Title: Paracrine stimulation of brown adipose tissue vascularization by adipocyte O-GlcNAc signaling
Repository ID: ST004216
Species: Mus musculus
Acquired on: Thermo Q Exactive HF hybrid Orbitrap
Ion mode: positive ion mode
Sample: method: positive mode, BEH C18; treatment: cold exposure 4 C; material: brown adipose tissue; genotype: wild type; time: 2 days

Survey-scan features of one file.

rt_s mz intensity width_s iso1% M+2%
742 210.1103 3.4e5 22 - -
742 256.0403 6.0e5 31 - -
745 141.9588 4.0e6 2 - -
745 812.6168 5.3e5 5 52 -
745 99.0418 3.7e5 23 - -
745 425.7856 3.7e5 5 51 -
746 615.4959 1.6e6 5 38 9
746 610.5405 5.4e5 5 49 -
749 134.9966 1.6e6 5 - -
750 242.2116 5.9e5 24 - -
750 128.0708 4.2e5 49 - -
750 116.1072 7.0e5 167 - -
750 102.0915 4.9e5 169 - -
750 329.2418 3.9e5 7 50 -
751 641.5118 2.9e6 5 39 8
751 636.5565 1.1e6 5 45 12
754 141.9588 4.7e6 9 - -
754 145.0348 1.2e6 26 13 15
755 125.9864 5.3e6 2 - -
756 119.0191 3.3e6 47 13 15
756 191.9827 5.9e5 23 - -
756 104.0308 3.3e5 14 - -
756 129.9813 7.7e5 8 - -
756 175.0280 5.8e5 8 - -
756 142.0351 5.0e5 6 - -
756 151.0453 4.5e5 12 - -
756 129.0035 3.7e5 12 - -
756 292.6185 3.6e5 9 - -
757 291.1115 5.4e6 8 12 -
757 189.0437 4.3e6 5 6 -
757 149.9721 3.8e6 6 - -
757 179.0229 2.8e6 10 - -
757 158.0127 2.7e6 6 - -
757 146.9966 2.4e6 8 - -
757 172.9881 2.2e6 5 - -
757 193.0387 2.2e6 8 - -
757 70.9806 1.9e6 5 - -
757 162.9916 1.8e6 5 - -
757 96.9720 1.6e6 6 - -
757 143.9970 1.3e6 6 - -
757 87.9716 1.2e6 5 - -
757 134.0355 1.2e6 8 - -
757 102.0093 1.2e6 9 - -
757 159.9565 1.0e6 6 - -
757 174.9915 8.1e5 4 - -
757 130.9653 7.6e5 6 - -
757 92.9498 7.0e5 6 - -
757 153.0052 6.7e5 5 - -
757 185.0488 5.5e5 6 - -
757 186.0086 5.2e5 6 - -
757 110.0089 5.0e5 8 - -
757 198.9404 4.6e5 5 - -
757 87.9560 4.3e5 6 - -
757 119.9812 4.0e5 5 - -
757 124.9760 3.9e5 6 - -
757 138.9895 3.7e5 6 - -
757 304.6184 3.6e5 6 - -
757 204.0192 3.5e5 7 - -
757 218.0347 3.4e5 7 - -
757 143.0018 3.4e5 6 - -
757 115.0068 3.3e5 8 - -
757 191.0229 5.3e6 6 - -
757 262.9162 4.2e6 5 - -
757 203.0594 3.8e6 5 9 -
757 261.9193 2.7e6 4 - -
757 246.9439 2.7e6 5 - -
757 232.9283 2.0e6 4 - -
757 171.0330 1.9e6 6 - -
757 247.9037 1.3e6 5 - -
757 167.0229 1.2e6 5 - -
757 128.9640 1.0e6 3 - -
757 344.8753 1.0e6 5 - -
757 194.1155 1.0e6 8 - -
757 217.0749 9.2e5 6 - -
757 277.8915 9.0e5 4 - -
757 221.0698 8.6e5 5 - -
757 366.2315 6.1e5 8 - -
757 209.0335 5.8e5 7 - -
757 279.9298 4.7e5 5 - -
757 207.0544 4.5e5 6 - -
757 278.8885 4.5e5 8 - -
757 247.9292 4.3e5 5 - -
757 235.0854 4.3e5 6 - -
757 152.9473 4.2e5 8 - -
757 250.1779 4.2e5 6 - -
757 85.9559 4.0e5 5 - -
757 419.7855 3.9e5 5 55 -
757 219.0542 3.8e5 12 - -
757 280.9267 3.6e5 4 - -
757 264.9544 3.6e5 5 - -
757 126.9826 3.5e5 6 - -
757 223.0491 3.4e5 4 - -
758 248.9006 3.2e6 5 - -
758 159.9694 3.1e6 46 - -
758 139.9635 2.1e6 20 - -
758 158.9725 1.0e6 6 - -
758 100.9320 9.3e5 17 - -
758 228.8948 7.0e5 5 - -
758 245.8654 6.7e5 3 - -
758 117.9458 6.2e5 6 - -
758 246.8624 5.9e5 7 - -
758 187.0055 4.2e5 15 - -
758 360.8478 3.9e5 4 - -
758 171.9929 3.8e5 6 - -
758 98.9755 3.7e5 8 - -
758 210.0894 3.5e5 5 - -
758 263.8760 3.4e5 4 - -
758 160.1810 3.7e6 9 10 -
758 157.0174 1.3e6 5 - -
758 280.6184 6.6e5 11 - -
758 180.9019 6.6e5 9 - -
758 148.9738 6.1e5 9 - -
758 179.9030 6.0e5 8 - -
758 320.2349 5.8e5 6 - -
758 218.9107 5.4e5 4 - -
758 363.0992 4.4e5 5 - -
758 163.0165 3.7e5 8 - -
758 372.1051 3.7e5 5 - -
758 88.5152 3.6e5 6 - -
758 332.2652 3.5e5 3 - -
759 159.9824 5.1e6 16 - -
759 88.9685 5.0e6 22 - -
759 86.9529 3.2e6 23 - -
759 130.9632 2.7e6 21 - -
759 133.9589 1.1e6 20 - -
759 118.9438 1.0e6 16 - -
759 90.9487 1.0e6 16 - -
759 181.9031 9.8e5 8 - -
759 91.9566 8.3e5 16 - -
759 170.9781 7.9e5 17 - -
759 146.1653 7.5e5 7 - -
759 107.9717 7.4e5 17 - -
759 162.9894 6.9e5 20 - -
759 245.1151 5.0e5 11 - -
759 134.9807 4.4e5 15 - -
759 171.9897 3.6e5 16 - -
759 295.1944 3.6e5 10 - -
759 231.0905 3.6e5 8 - -
759 95.9736 3.6e5 17 - -
759 319.1943 3.4e5 6 - -
759 135.9567 3.4e5 8 - -
759 146.9549 3.2e5 11 - -
759 152.9694 4.1e6 17 - -
759 116.9722 3.8e6 18 - -
759 129.9800 3.5e6 16 - -
759 116.9483 2.9e6 16 - -
759 122.9750 2.8e6 15 - -
759 127.9562 2.7e6 15 - -
759 161.9698 2.7e6 17 - -
759 587.5492 2.2e6 5 42 -
759 118.9640 2.1e6 15 - -
759 121.9874 2.0e6 16 - -
759 99.9693 1.8e6 16 - -
759 89.9611 1.8e6 16 - -
759 184.9858 1.6e6 16 - -
759 142.9593 7.9e5 15 - -
759 186.9813 7.1e5 15 - -
759 603.5234 6.3e5 5 41 -
759 115.9643 5.8e5 18 - -
759 174.9916 5.0e5 3 - -
759 124.9726 4.4e5 16 - -
759 102.9324 3.4e5 9 - -
759 109.9672 3.3e5 16 - -
760 154.9649 1.7e6 18 - -
760 163.9652 1.2e6 17 - -
760 76.9533 5.9e5 16 - -
760 140.9959 3.8e5 18 - -
760 104.9483 2.6e6 18 - -
760 302.2604 1.7e6 4 41 -
760 118.9675 1.6e6 18 - -
760 102.1279 1.3e6 12 - -
760 126.9677 1.3e6 16 - -
760 138.9519 1.2e6 16 - -
760 106.9437 1.2e6 17 - -
760 96.9378 1.1e6 14 - -
760 114.9565 9.5e5 17 - -
760 117.9799 9.1e5 18 - -
760 184.9957 4.6e5 18 - -
761 192.0087 1.1e6 15 - -
761 101.9647 6.8e5 16 - -
761 113.9769 4.7e5 16 - -
761 179.9784 4.7e5 16 - -
761 162.9537 4.6e5 8 - -
761 135.9622 4.4e5 10 - -
761 119.9754 3.7e5 18 - -
761 118.9550 3.5e5 15 - -
761 108.9594 2.1e6 17 - -
761 127.9643 1.5e6 17 - -
761 565.5672 1.3e6 6 39 -
761 115.0148 9.1e5 13 - -
761 129.9598 6.8e5 17 - -
761 120.9431 4.2e5 7 - -
762 97.0042 1.1e6 13 - -
762 139.9881 6.0e5 14 - -
762 290.9256 3.5e5 14 - -
762 194.1179 6.4e5 15 - -
762 145.9667 5.4e5 15 - -
762 102.9545 4.0e5 16 - -
762 164.9695 3.8e5 14 - -
763 173.9618 1.8e6 13 - -
763 105.0386 6.0e5 10 - -
763 110.9569 3.4e5 16 - -
763 205.9880 1.8e6 13 - -
763 128.9641 1.1e6 6 - -
763 165.9881 3.7e5 15 - -
763 276.9461 3.6e5 15 - -
763 113.0361 3.6e5 14 - -
764 123.9829 6.5e5 11 - -
764 145.9901 5.4e5 24 - -
764 130.0338 5.2e5 13 - -
764 177.9929 4.9e5 15 - -
764 339.3450 4.2e5 12 - -
764 309.0842 3.5e5 13 - -
764 146.9967 7.6e5 8 - -
764 207.0163 3.2e5 15 - -
765 74.0601 2.1e6 169 - -
765 96.9627 6.3e5 2 - -
765 76.0758 1.1e6 6 - -
765 151.0054 8.3e5 7 - -
765 160.9903 5.0e5 13 - -
765 174.9894 4.5e5 12 - -
767 163.1119 5.7e5 41 - -
767 132.9555 3.2e5 12 - -
767 146.9742 3.2e5 16 - -
767 213.1675 5.9e5 14 - -
767 284.2948 4.5e5 11 - -
767 235.9728 4.3e5 13 - -
768 192.9797 3.1e6 12 - -
768 307.0838 4.0e5 13 - -
768 205.0160 3.7e5 16 - -
768 191.0004 3.3e5 16 - -
768 96.9628 1.9e6 4 - -
769 152.0200 4.8e5 41 - -
769 158.9742 7.0e5 13 - -
769 131.1069 6.9e5 183 - -
769 242.8800 4.4e5 8 - -
770 178.9851 5.0e6 15 5 38
770 207.1593 4.7e6 50 - -
770 88.9533 1.5e6 14 - -
770 188.9747 8.5e5 5 - -
770 286.8827 8.1e5 6 - -
770 198.9939 6.8e5 5 - -
770 129.0911 4.9e5 15 - -
770 270.9104 4.6e5 8 - -
770 254.8565 4.5e5 7 - -
770 788.6165 4.5e5 4 54 -
770 196.9756 4.0e5 13 - -
770 280.1049 3.6e5 11 - -
770 95.0085 4.7e6 4 - -
770 109.0242 4.6e6 4 - -
770 153.0504 4.0e6 4 - -
770 141.0141 3.8e6 4 - -
770 113.0191 2.7e6 4 - -
770 250.9924 2.1e6 5 - -
770 224.9932 1.4e6 5 - -
770 421.7717 8.2e5 4 57 -
770 167.0661 8.0e5 4 - -
770 413.7855 7.6e5 4 48 -
770 251.1234 4.7e5 4 - -
770 288.8795 4.4e5 7 - -
770 137.0191 3.3e5 3 - -
771 145.9546 5.3e6 6 4 -
771 174.9759 4.2e6 6 14 62
771 194.9801 9.6e5 15 - -
771 200.9739 9.5e5 6 - -
771 139.0348 5.7e5 5 - -
771 210.9776 5.6e5 4 - -
771 202.9708 5.5e5 6 - -
771 240.8812 5.2e5 8 - -
771 204.9696 4.4e5 4 - -
771 425.7689 4.2e5 3 - -
771 298.8726 3.4e5 4 - -
771 272.9073 3.2e5 7 - -
771 158.9633 4.5e6 5 - -
771 96.9628 3.4e6 4 - -
771 105.9631 3.0e6 5 - -
771 143.9508 2.9e6 6 - -
771 181.9793 2.7e6 6 - -
771 160.9601 2.4e6 5 15 61
771 184.9791 2.3e6 5 - -
771 98.9598 1.9e6 5 - -
771 152.9510 1.7e6 5 - -
771 107.9600 1.7e6 5 16 66
771 183.9762 1.4e6 6 - -
771 100.9585 1.3e6 5 - -
771 167.9636 1.2e6 5 - -
771 186.9759 1.1e6 6 17 -
771 238.8843 1.0e6 8 - -
771 185.9750 9.5e5 6 - -
771 168.9476 7.9e5 5 - -
771 169.9605 7.4e5 5 - -
771 237.0131 5.2e5 6 - -
771 296.8738 5.0e5 3 - -
771 170.9445 4.4e5 6 - -
771 171.9593 4.2e5 5 - -
771 146.9488 4.2e5 4 - -
771 222.9976 4.1e5 6 - -
771 294.8770 4.0e5 4 - -
771 290.8784 3.9e5 6 - -
771 165.0705 3.4e5 4 - -
771 136.0620 3.3e5 17 - -
772 118.0864 5.0e6 15 - -
772 192.9927 8.2e5 4 - -
772 108.9262 4.0e5 5 - -
772 181.0290 4.0e5 3 - -
772 151.0548 4.0e5 5 - -
772 149.0028 4.7e6 4 3 -
772 153.0704 4.1e6 4 3 -
772 121.0078 2.8e6 5 - -
772 121.0442 2.2e6 4 - -
772 102.9704 1.4e6 4 - -
772 522.2838 9.3e5 3 29 -
772 280.6185 8.4e5 3 - -
772 570.2835 3.9e5 3 - -
773 153.0340 1.0e6 4 - -
773 135.9567 3.8e5 4 - -
773 163.9769 4.0e6 2 - -
773 107.0285 2.8e6 5 - -
773 99.5124 1.3e6 4 - -
773 100.5101 5.4e5 4 - -
773 157.9781 3.5e5 8 - -
774 119.9869 5.3e6 2 - -
774 182.0238 3.1e6 3 6 -
774 93.0128 1.7e6 8 - -
774 224.1283 3.4e5 22 - -
776 136.9897 1.8e6 6 - -
776 102.9682 6.3e5 7 - -
776 148.9535 4.2e5 7 - -
776 139.9531 4.2e5 7 - -
776 135.9819 1.2e6 7 - -
776 122.9296 5.7e5 4 - -
776 121.9663 4.6e5 16 - -
776 191.0242 3.3e5 6 - -
777 102.9478 2.6e6 8 - -
777 103.9557 1.1e6 14 - -
777 213.9592 7.9e5 10 - -
777 150.9980 4.1e5 6 - -
777 131.9506 5.1e6 3 - -
777 172.9772 2.9e6 3 - -
777 117.9713 2.8e6 7 - -
777 119.9506 2.7e6 12 - -
777 158.9979 1.4e6 8 - -
777 105.9713 1.2e6 10 - -
777 148.0022 1.1e6 6 - -
777 177.0086 8.5e5 10 - -
777 74.9529 8.0e5 11 - -
777 128.9873 7.8e5 10 - -
777 166.0128 7.8e5 6 - -
777 153.9925 4.7e5 10 - -
777 117.9916 3.6e5 7 - -
778 113.9639 3.4e6 49 - -
778 90.9478 3.0e6 13 3 -
778 72.9372 1.1e6 11 - -
778 252.9738 5.6e5 10 - -
778 294.9198 1.4e6 10 - -
778 281.9119 4.3e5 10 - -
778 231.9697 3.4e5 15 - -
778 207.9667 3.2e5 13 - -
779 196.0032 1.7e6 11 5 -
779 89.9400 1.3e6 27 - -
779 117.9349 8.0e5 24 - -
779 133.9662 1.8e6 17 - -
779 215.9483 3.4e5 13 - -
780 322.0041 4.8e5 7 20 -
780 179.9921 4.6e5 21 - -
780 129.9554 3.9e5 17 - -
780 348.0703 3.6e5 11 - -
781 161.9816 2.9e6 18 4 15
781 118.9428 2.3e6 25 3 -
781 105.9349 1.9e6 26 3 -
781 173.0290 1.7e6 20 - -
781 159.0134 1.3e6 26 - -
781 164.9774 1.1e6 18 - -
781 147.9659 6.2e5 33 - -
783 163.9727 3.7e5 8 - -
785 91.9556 5.9e5 29 - -
794 143.9592 1.5e6 9 - -
794 191.9720 1.2e6 45 - -
809 128.9509 3.7e6 23 - -
809 143.9592 1.1e6 3 - -
810 177.9562 1.1e6 45 - -
812 143.9592 1.1e6 4 - -
812 135.9456 4.9e5 31 - -
813 163.9405 5.9e5 39 - -
818 142.9666 1.4e6 35 - -
818 143.9592 1.2e6 28 - -
819 128.9510 4.4e6 6 - -
821 128.9509 4.4e6 8 - -
821 149.9612 3.4e6 4 - -
821 170.9819 1.0e6 42 - -
821 130.9666 4.4e5 25 - -
822 159.9694 2.6e6 41 - -
826 190.9878 1.5e6 40 - -
826 182.9854 1.5e6 59 - -
828 128.9509 4.4e6 7 - -
828 118.0864 2.5e6 19 - -
831 130.9665 4.2e5 3 - -
833 149.9612 3.1e6 30 - -
834 130.9665 3.7e5 7 - -
834 128.9510 4.1e6 5 - -
